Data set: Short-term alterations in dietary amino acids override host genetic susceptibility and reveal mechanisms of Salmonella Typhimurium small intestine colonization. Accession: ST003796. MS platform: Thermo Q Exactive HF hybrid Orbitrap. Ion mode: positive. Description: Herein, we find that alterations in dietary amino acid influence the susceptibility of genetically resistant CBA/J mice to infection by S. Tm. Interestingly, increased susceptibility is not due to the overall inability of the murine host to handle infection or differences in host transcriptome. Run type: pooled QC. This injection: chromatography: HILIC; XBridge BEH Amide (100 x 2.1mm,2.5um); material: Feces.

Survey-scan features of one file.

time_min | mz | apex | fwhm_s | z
3.68 | 1042.1064 | 1.1e6 | 5 | -
3.68 | 680.4799 | 4.8e5 | 20 | -
3.68 | 539.2842 | 4.2e5 | 5 | -
3.69 | 159.1169 | 8.3e5 | 19 | -
3.70 | 533.2733 | 9.8e5 | 4 | -
3.70 | 208.0638 | 8.9e5 | 17 | -
3.70 | 130.0975 | 1.7e6 | 3 | -
3.70 | 534.3523 | 1.3e6 | 2 | -
3.71 | 126.0219 | 1.4e6 | 1 | -
3.71 | 157.1012 | 1.3e6 | 19 | 1
3.71 | 1035.5941 | 1.3e6 | 14 | -
3.71 | 1033.0929 | 1.0e6 | 4 | -
3.71 | 155.0855 | 8.5e5 | 14 | -
3.71 | 115.0541 | 5.0e5 | 14 | -
3.71 | 338.2558 | 5.0e5 | 15 | -
3.72 | 119.0855 | 7.3e5 | 22 | -
3.72 | 91.0545 | 1.1e6 | 19 | -
3.72 | 169.1012 | 9.4e5 | 16 | -
3.72 | 1036.5945 | 4.3e5 | 10 | -
3.73 | 129.0698 | 7.9e5 | 14 | -
3.73 | 536.4722 | 7.1e5 | 22 | -
3.73 | 114.6203 | 5.9e5 | 17 | -
3.73 | 531.2144 | 4.8e5 | 21 | -
3.73 | 126.0219 | 1.7e6 | 9 | -
3.73 | 530.2198 | 1.5e6 | 22 | -
3.73 | 536.4583 | 1.5e6 | 22 | -
3.73 | 530.2063 | 8.3e5 | 23 | -
3.73 | 464.2737 | 8.1e5 | 20 | -
3.73 | 501.2878 | 7.7e5 | 21 | -
3.73 | 533.0936 | 5.7e5 | 19 | -
3.74 | 534.3596 | 6.6e5 | 2 | -
3.75 | 227.1430 | 1.3e6 | 20 | -
3.75 | 145.1012 | 8.9e5 | 18 | -
3.75 | 1042.6073 | 4.5e5 | 10 | -
3.75 | 128.0620 | 9.6e5 | 16 | -
3.75 | 179.0855 | 6.4e5 | 5 | -
3.75 | 533.1003 | 5.4e5 | 14 | -
3.75 | 130.0975 | 2.0e6 | 6 | -
3.75 | 197.1325 | 5.3e5 | 9 | -
3.76 | 1040.1034 | 3.5e6 | 16 | 2
3.76 | 533.2716 | 1.2e6 | 1 | 1
3.76 | 133.5798 | 1.4e6 | 22 | -
3.77 | 209.1325 | 2.6e6 | 14 | -
3.77 | 533.2946 | 2.4e6 | 17 | -
3.77 | 171.1168 | 9.7e5 | 8 | -
3.77 | 319.2420 | 8.3e5 | 12 | -
3.77 | 211.1481 | 7.3e5 | 9 | -
3.77 | 129.0725 | 6.4e5 | 26 | -
3.77 | 337.2524 | 1.6e6 | 20 | -
3.77 | 143.0856 | 9.8e5 | 19 | -
3.77 | 185.1325 | 8.4e5 | 18 | -
3.77 | 213.1637 | 6.1e5 | 14 | -
3.78 | 199.1482 | 1.0e6 | 14 | 1
3.78 | 263.1424 | 6.2e5 | 6 | -
3.78 | 537.4701 | 5.2e5 | 23 | -
3.78 | 1041.1056 | 2.9e6 | 15 | -
3.78 | 1049.1181 | 2.3e6 | 19 | -
3.78 | 114.6190 | 2.1e6 | 19 | -
3.78 | 114.7304 | 1.1e6 | 19 | -
3.78 | 464.2632 | 8.3e5 | 20 | -
3.78 | 533.5505 | 5.8e5 | 20 | -
3.78 | 537.3369 | 5.3e5 | 16 | -
3.79 | 1041.6061 | 1.7e6 | 17 | -
3.79 | 559.3406 | 1.2e6 | 19 | 1
3.79 | 533.2813 | 9.7e5 | 5 | -
3.79 | 131.0855 | 7.2e5 | 8 | -
3.79 | 105.0699 | 9.6e5 | 19 | -
3.79 | 533.2540 | 6.0e5 | 3 | -
3.80 | 500.2947 | 2.6e6 | 21 | -
3.81 | 183.1169 | 1.2e6 | 19 | -
3.81 | 116.5108 | 6.5e5 | 19 | -
3.82 | 156.0935 | 4.4e5 | 7 | -
3.82 | 516.2763 | 8.1e5 | 27 | -
3.83 | 142.0778 | 9.1e5 | 18 | -
3.84 | 516.3195 | 7.9e5 | 2 | -
3.84 | 128.0620 | 6.5e5 | 3 | -
3.85 | 534.3592 | 5.1e5 | 2 | -
3.85 | 104.1049 | 2.5e6 | 2 | -
3.87 | 103.8384 | 8.9e5 | 3 | -
3.89 | 427.2914 | 8.6e5 | 7 | -
3.89 | 531.3098 | 3.2e6 | 14 | 1
3.89 | 533.2718 | 5.8e5 | 5 | 1
3.91 | 316.2229 | 1.6e6 | 8 | 1
3.91 | 103.8385 | 1.3e6 | 6 | -
3.91 | 104.3765 | 1.3e6 | 7 | -
3.92 | 207.2067 | 4.3e5 | 4 | -
3.92 | 298.1144 | 9.6e5 | 6 | -
3.93 | 103.8373 | 7.0e5 | 6 | -
3.93 | 336.1373 | 9.6e5 | 6 | 1
3.93 | 104.3776 | 6.3e5 | 7 | -
3.94 | 265.1545 | 1.5e6 | 5 | 1
3.94 | 126.0662 | 5.4e5 | 5 | -
3.94 | 538.2805 | 1.3e6 | 25 | -
3.94 | 512.3445 | 7.4e5 | 5 | -
3.94 | 514.2831 | 5.6e5 | 10 | -
3.95 | 782.4574 | 4.7e5 | 6 | -
3.95 | 129.0726 | 4.2e5 | 9 | -
3.95 | 364.2228 | 4.6e5 | 5 | -
3.96 | 74.0964 | 2.1e6 | 5 | 1
3.96 | 218.1387 | 6.0e5 | 6 | -
3.96 | 104.1275 | 5.4e5 | 2 | -
3.99 | 74.0964 | 1.9e6 | 5 | -
3.99 | 516.3216 | 4.6e5 | 7 | -
3.99 | 561.3566 | 1.3e6 | 9 | 1
4.00 | 570.3968 | 4.6e5 | 4 | -
4.00 | 374.2760 | 5.9e5 | 9 | -
4.00 | 516.2807 | 4.4e5 | 6 | -
4.00 | 160.1332 | 1.7e6 | 2 | -
4.00 | 619.4096 | 4.5e5 | 6 | 1
4.02 | 105.1040 | 4.3e5 | 2 | -
4.04 | 160.1332 | 2.3e6 | 3 | 1
4.05 | 231.1703 | 2.9e6 | 7 | -
4.05 | 494.8117 | 6.5e5 | 1 | -
4.06 | 134.1288 | 6.2e5 | 6 | -
4.07 | 721.5062 | 5.4e5 | 13 | -
4.07 | 231.1703 | 2.7e6 | 2 | -
4.07 | 614.3506 | 1.7e6 | 10 | 1
4.07 | 92.0372 | 9.5e5 | 34 | -
4.08 | 74.0964 | 2.0e6 | 3 | -
4.09 | 289.2233 | 5.7e5 | 12 | -
4.10 | 102.1278 | 4.9e5 | 12 | -
4.10 | 231.1704 | 2.5e6 | 1 | -
4.10 | 293.1130 | 5.8e5 | 6 | 1
4.11 | 450.1393 | 4.9e5 | 7 | 1
4.13 | 513.2994 | 8.0e5 | 12 | 1
4.13 | 231.1703 | 2.6e6 | 2 | -
4.15 | 519.3097 | 1.9e6 | 13 | 1
4.15 | 797.4677 | 1.1e6 | 8 | 1
4.15 | 565.1550 | 9.9e5 | 7 | 1
4.15 | 360.2603 | 6.6e5 | 6 | 1
4.16 | 112.0504 | 2.7e6 | 1 | -
4.16 | 140.0706 | 1.3e6 | 2 | -
4.17 | 496.2726 | 1.0e6 | 13 | -
4.17 | 478.2620 | 6.2e5 | 13 | -
4.17 | 297.1267 | 4.8e5 | 8 | 1
4.18 | 286.1397 | 5.4e5 | 11 | -
4.18 | 74.0964 | 3.2e6 | 5 | -
4.18 | 228.0979 | 1.7e6 | 2 | -
4.18 | 302.2074 | 1.4e6 | 8 | -
4.19 | 556.2975 | 1.1e6 | 24 | -
4.19 | 140.0707 | 2.8e6 | 2 | -
4.19 | 286.1509 | 9.7e5 | 6 | -
4.19 | 160.1081 | 4.3e5 | 6 | -
4.21 | 114.0662 | 5.1e5 | 4 | -
4.21 | 140.0706 | 3.6e6 | 1 | -
4.21 | 228.0979 | 3.0e6 | 2 | -
4.22 | 578.2795 | 4.6e5 | 12 | -
4.23 | 148.0427 | 8.0e5 | 3 | -
4.23 | 509.2891 | 5.0e5 | 6 | 1
4.24 | 304.1754 | 3.1e6 | 6 | 1
4.24 | 339.1411 | 4.8e5 | 6 | 1
4.24 | 434.3264 | 2.2e6 | 11 | 1
4.24 | 270.1924 | 8.1e5 | 9 | 1
4.24 | 514.2833 | 7.4e5 | 12 | -
4.26 | 250.0798 | 1.1e6 | 8 | 1
4.26 | 120.1019 | 1.0e6 | 8 | -
4.27 | 549.3203 | 1.3e6 | 15 | 1
4.27 | 263.1423 | 9.3e5 | 6 | 1
4.27 | 102.1278 | 5.8e5 | 54 | -
4.28 | 148.0427 | 1.3e6 | 3 | -
4.28 | 114.0661 | 5.7e5 | 11 | -
4.28 | 137.0459 | 2.7e6 | 1 | -
4.29 | 74.0964 | 3.7e6 | 9 | -
4.29 | 328.2229 | 1.8e6 | 14 | -
4.29 | 120.1019 | 1.1e6 | 2 | -
4.29 | 413.2756 | 9.4e5 | 8 | 1
4.29 | 230.1023 | 4.5e5 | 7 | -
4.29 | 229.1013 | 4.4e5 | 9 | -
4.30 | 90.0917 | 1.3e6 | 5 | -
4.31 | 316.2230 | 1.1e6 | 7 | 1
4.31 | 467.2500 | 5.2e5 | 6 | -
4.32 | 295.1652 | 1.9e6 | 7 | 1
4.32 | 265.1546 | 2.5e6 | 6 | 1
4.33 | 160.1332 | 3.2e6 | 2 | -
4.33 | 497.1822 | 8.9e5 | 5 | -
4.33 | 500.1666 | 1.4e6 | 5 | -
4.34 | 148.0427 | 1.8e6 | 5 | -
4.34 | 630.3818 | 4.2e5 | 11 | -
4.35 | 533.2722 | 8.4e5 | 13 | -
4.36 | 273.0761 | 1.9e6 | 7 | -
4.36 | 127.1230 | 1.6e6 | 3 | -
4.37 | 313.1253 | 5.8e5 | 6 | 1
4.38 | 295.0581 | 5.6e5 | 8 | -
4.38 | 537.1688 | 1.6e6 | 6 | 1
4.38 | 291.0699 | 1.6e6 | 9 | -
4.38 | 541.1568 | 1.1e6 | 6 | 1
4.38 | 84.0812 | 9.4e5 | 8 | 1
4.38 | 548.2960 | 5.7e5 | 7 | 1
4.38 | 447.0920 | 4.9e5 | 8 | 1
4.38 | 559.1506 | 4.5e5 | 6 | 1
4.39 | 127.1230 | 1.8e6 | 5 | -
4.39 | 287.1462 | 1.7e6 | 4 | 1
4.40 | 332.1244 | 1.7e6 | 5 | -
4.42 | 120.1019 | 1.9e6 | 8 | -
4.42 | 219.1816 | 4.4e5 | 4 | 1
4.43 | 74.0964 | 3.5e6 | 2 | -
4.44 | 134.1176 | 6.7e5 | 7 | 1
4.45 | 494.8116 | 1.1e6 | 1 | -
4.46 | 120.1019 | 2.6e6 | 2 | -
4.46 | 361.2556 | 4.3e5 | 6 | 1
